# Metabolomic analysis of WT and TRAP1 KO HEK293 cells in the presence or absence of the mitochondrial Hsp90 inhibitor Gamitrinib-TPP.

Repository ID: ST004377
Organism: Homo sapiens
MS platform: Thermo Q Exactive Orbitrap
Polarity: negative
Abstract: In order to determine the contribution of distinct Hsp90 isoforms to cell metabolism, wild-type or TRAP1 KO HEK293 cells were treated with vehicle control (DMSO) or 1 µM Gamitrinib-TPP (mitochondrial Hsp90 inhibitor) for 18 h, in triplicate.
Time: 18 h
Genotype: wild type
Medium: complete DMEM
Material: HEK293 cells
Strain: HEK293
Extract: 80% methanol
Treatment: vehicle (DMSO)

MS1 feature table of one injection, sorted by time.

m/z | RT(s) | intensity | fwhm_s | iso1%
132.024 | 708 | 4.0e5 | 16 | -
165.019 | 708 | 2.3e5 | 35 | -
132.023 | 708 | 1.8e5 | 11 | -
250.031 | 708 | 1.6e5 | 21 | -
267.072 | 708 | 1.2e5 | 21 | -
202.018 | 708 | 6.2e4 | 11 | -
258.038 | 708 | 5.2e4 | 10 | -
217.072 | 708 | 3.4e4 | 8 | -
470.100 | 708 | 2.9e4 | 6 | -
315.096 | 709 | 1.7e5 | 13 | -
272.883 | 709 | 3.6e4 | 10 | -
329.031 | 709 | 3.5e4 | 14 | -
220.887 | 709 | 3.4e4 | 11 | -
275.089 | 711 | 4.3e5 | 14 | 14
156.991 | 711 | 4.0e5 | 54 | -
257.078 | 711 | 1.5e5 | 13 | -
323.047 | 711 | 1.4e5 | 12 | -
116.026 | 711 | 9.5e4 | 11 | -
259.057 | 711 | 7.5e4 | 8 | -
135.032 | 711 | 6.8e4 | 17 | -
766.120 | 711 | 6.1e4 | 12 | -
326.109 | 711 | 5.6e4 | 18 | -
89.007 | 711 | 4.5e4 | 15 | -
280.020 | 711 | 4.0e4 | 10 | -
241.012 | 711 | 4.0e4 | 12 | -
133.027 | 712 | 3.2e5 | 17 | -
96.009 | 712 | 1.7e5 | 233 | -
112.004 | 712 | 1.4e5 | 346 | -
147.020 | 712 | 1.0e5 | 135 | -
154.051 | 712 | 6.5e4 | 18 | -
91.030 | 712 | 5.9e4 | 64 | -
97.030 | 712 | 3.9e4 | 6 | -
269.941 | 712 | 3.3e4 | 8 | -
138.988 | 712 | 3.3e4 | 7 | -
253.050 | 712 | 3.1e4 | 11 | -
456.084 | 712 | 3.1e4 | 5 | -
155.021 | 712 | 2.9e4 | 11 | -
129.970 | 712 | 2.9e4 | 24 | -
217.008 | 712 | 2.6e4 | 5 | -
71.014 | 713 | 1.4e5 | 18 | -
